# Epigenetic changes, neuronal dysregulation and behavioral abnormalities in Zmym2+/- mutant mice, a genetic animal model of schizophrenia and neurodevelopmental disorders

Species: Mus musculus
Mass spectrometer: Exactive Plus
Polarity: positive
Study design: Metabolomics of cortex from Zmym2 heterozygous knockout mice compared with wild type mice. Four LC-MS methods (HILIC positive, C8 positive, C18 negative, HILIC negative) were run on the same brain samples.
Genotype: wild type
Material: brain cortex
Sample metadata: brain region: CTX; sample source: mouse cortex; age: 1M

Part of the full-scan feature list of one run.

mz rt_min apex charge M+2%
828.505 9.20 3.9e5 - -
796.053 9.20 3.6e5 - -
721.506 9.21 5.7e5 1 -
786.643 9.21 3.6e5 - -
807.573 9.21 3.5e5 - -
742.538 9.21 1.9e5 - -
665.510 9.21 6.8e5 1 -
685.435 9.21 5.1e5 1 -
846.644 9.21 4.7e5 1 -
822.657 9.21 3.2e5 - -
674.573 9.21 2.9e5 1 -
553.459 9.21 1.7e5 - -
808.625 9.22 4.5e5 1 -
858.598 9.22 2.3e5 - -
327.078 9.22 1.7e5 - -
882.494 9.23 2.4e5 - -
843.584 9.23 2.2e5 - -
783.532 9.23 1.3e5 2 -
862.556 9.23 4.7e5 - -
369.384 9.23 1.8e5 - -
339.289 9.23 1.7e5 - -
636.556 9.24 5.7e5 1 -
789.052 9.24 4.2e5 - -
816.551 9.24 3.3e5 - -
758.615 9.24 2.2e5 - -
732.611 9.24 2.0e5 - -
802.621 9.24 1.4e5 - -
766.584 9.24 4.2e5 - -
579.534 9.24 3.2e5 1 -
827.537 9.24 2.7e5 2 -
382.331 9.24 1.7e5 - -
484.400 9.24 1.1e5 - -
500.393 9.24 9.9e4 - -
350.342 9.24 8.4e4 - -
600.555 9.25 4.6e5 1 -
860.511 9.25 3.0e5 - -
371.315 9.25 2.9e5 - -
860.613 9.25 2.7e5 1 -
581.550 9.25 2.7e5 - -
820.521 9.25 2.5e5 - -
569.514 9.25 2.3e5 - -
863.561 9.25 1.9e5 - -
337.329 9.25 1.2e5 - -
563.540 9.25 1.6e5 - -
453.369 9.25 1.6e5 - -
524.567 9.25 1.0e5 - -
762.638 9.25 5.8e5 - -
341.305 9.25 3.6e5 - -
735.608 9.25 2.6e5 - -
244.264 9.25 2.0e5 - -
635.540 9.26 3.1e5 - -
428.373 9.26 1.2e5 - -
279.159 9.26 1.1e5 - -
357.300 9.26 1.0e5 - -
812.656 9.26 1.7e5 - -
327.289 9.26 1.3e5 - -
278.232 9.26 1.2e5 - -
734.605 9.27 5.1e5 - -
591.496 9.27 4.8e5 1 -
797.038 9.27 3.1e5 - -
372.347 9.27 1.8e5 - -
531.407 9.27 1.8e5 - -
824.616 9.27 7.7e5 1 15
820.584 9.27 5.5e5 1 -
780.634 9.27 2.3e5 - -
542.441 9.27 1.2e5 - -
227.183 9.27 1.2e5 - -
771.533 9.28 2.7e5 2 -
834.641 9.28 2.7e5 - -
364.256 9.28 1.4e5 - -
758.650 9.29 2.5e5 - -
766.505 9.29 1.8e5 - -
847.671 9.29 5.5e5 - -
817.578 9.29 2.7e5 - -
774.627 9.29 2.3e5 - -
811.100 9.30 6.1e5 - -
872.570 9.31 6.2e5 1 -
816.573 9.31 4.9e5 - -
786.564 9.31 4.1e5 2 -
826.573 9.31 3.7e5 - -
605.549 9.32 4.4e5 - -
803.575 9.32 5.4e5 - -
790.505 9.32 3.2e5 - -
771.537 9.32 1.9e5 - -
298.042 9.32 1.5e5 - -
795.609 9.33 3.9e5 - -
606.552 9.33 2.9e5 - -
660.558 9.33 1.4e5 - -
794.045 9.34 2.6e5 - -
512.431 9.34 1.6e5 - -
812.074 9.35 6.9e5 - -
255.232 9.35 1.3e5 - -
458.348 9.35 1.2e5 - -
842.584 9.35 1.8e5 - -
642.546 9.36 2.8e5 - -
880.618 9.36 4.2e5 - -
793.555 9.36 2.9e5 - -
655.566 9.36 2.7e5 - -
834.532 9.36 2.6e5 - -
731.605 9.36 2.2e5 - -
880.535 9.36 1.8e5 - -
694.496 9.36 1.8e5 - -
565.567 9.36 1.4e5 - -
540.463 9.36 1.3e5 - -
802.639 9.37 7.4e5 1 20
644.561 9.37 2.9e5 1 -
806.648 9.37 1.7e5 - -
312.326 9.37 1.2e5 - -
486.379 9.37 1.1e5 - -
731.573 9.37 9.5e4 - -
414.321 9.37 9.1e4 - -
878.586 9.37 2.1e5 1 -
809.597 9.37 1.8e5 - -
369.300 9.37 1.5e5 - -
758.606 9.37 1.3e5 - -
634.489 9.37 1.0e5 - -
399.347 9.37 9.8e4 - -
834.642 9.37 5.1e5 1 -
627.534 9.37 1.7e5 - -
596.531 9.37 1.3e5 - -
272.258 9.37 1.0e5 - -
524.557 9.37 9.5e4 - -
305.288 9.37 8.4e4 - -
313.273 9.38 7.8e5 1 -
895.575 9.38 6.4e5 1 -
339.289 9.38 5.8e5 1 -
371.316 9.38 2.4e5 - -
817.579 9.38 2.1e5 - -
649.517 9.38 1.5e5 - -
426.793 9.38 1.3e5 - -
502.374 9.38 8.2e4 - -
577.518 9.38 6.9e5 1 -
808.594 9.38 6.7e5 - -
544.494 9.38 3.4e5 - -
633.485 9.38 2.9e5 - -
582.474 9.38 1.2e5 - -
598.504 9.38 1.1e5 - -
606.553 9.38 1.1e5 - -
383.352 9.38 1.0e5 - -
595.530 9.39 2.8e5 - -
653.583 9.39 1.2e5 - -
716.559 9.39 7.4e5 1 -
839.566 9.39 1.0e5 - -
558.510 9.39 9.9e4 - -
343.296 9.39 7.6e4 - -
285.242 9.40 1.4e5 - -
367.321 9.40 7.2e4 - -
761.653 9.40 7.7e5 1 19
720.554 9.40 4.0e5 1 -
486.415 9.40 1.3e5 - -
337.330 9.40 1.1e5 - -
526.411 9.40 1.1e5 - -
432.885 9.40 1.0e5 - -
232.928 9.40 8.5e4 - -
826.622 9.40 7.5e4 - -
862.632 9.41 7.4e5 1 -
766.575 9.41 5.6e5 1 -
820.585 9.41 3.5e5 1 -
778.623 9.41 2.9e5 - -
866.591 9.41 2.6e5 - -
866.655 9.41 2.4e5 - -
563.523 9.41 1.9e5 - -
814.114 9.41 1.9e5 - -
311.258 9.41 1.2e5 - -
821.099 9.41 9.1e4 - -
447.347 9.41 8.7e4 - -
377.268 9.41 8.4e4 - -
654.531 9.41 8.2e4 - -
594.546 9.41 8.1e4 - -
290.297 9.41 7.6e4 - -
797.666 9.41 3.0e5 1 -
906.633 9.41 1.8e5 1 -
229.199 9.41 1.1e5 - -
455.373 9.41 1.0e5 - -
337.274 9.41 8.6e4 - -
618.545 9.41 2.0e5 - -
806.569 9.41 1.6e5 - -
796.084 9.41 1.5e5 - -
278.233 9.41 1.3e5 - -
584.489 9.41 1.3e5 - -
550.511 9.41 1.2e5 - -
296.921 9.41 9.2e4 - -
288.281 9.41 9.0e4 - -
758.571 9.41 8.7e4 - -
251.047 9.41 7.9e4 - -
294.920 9.41 7.3e4 - -
819.637 9.42 2.7e5 2 -
818.098 9.42 1.6e5 - -
584.452 9.42 1.2e5 - -
500.431 9.42 1.2e5 - -
825.108 9.42 1.2e5 - -
570.437 9.42 1.1e5 - -
472.363 9.42 9.1e4 - -
796.662 9.42 5.2e5 - -
867.594 9.42 1.3e5 - -
968.567 9.42 1.3e5 - -
853.574 9.42 9.2e4 - -
416.374 9.42 7.8e4 - -
481.388 9.42 7.7e4 - -
515.414 9.42 7.6e4 - -
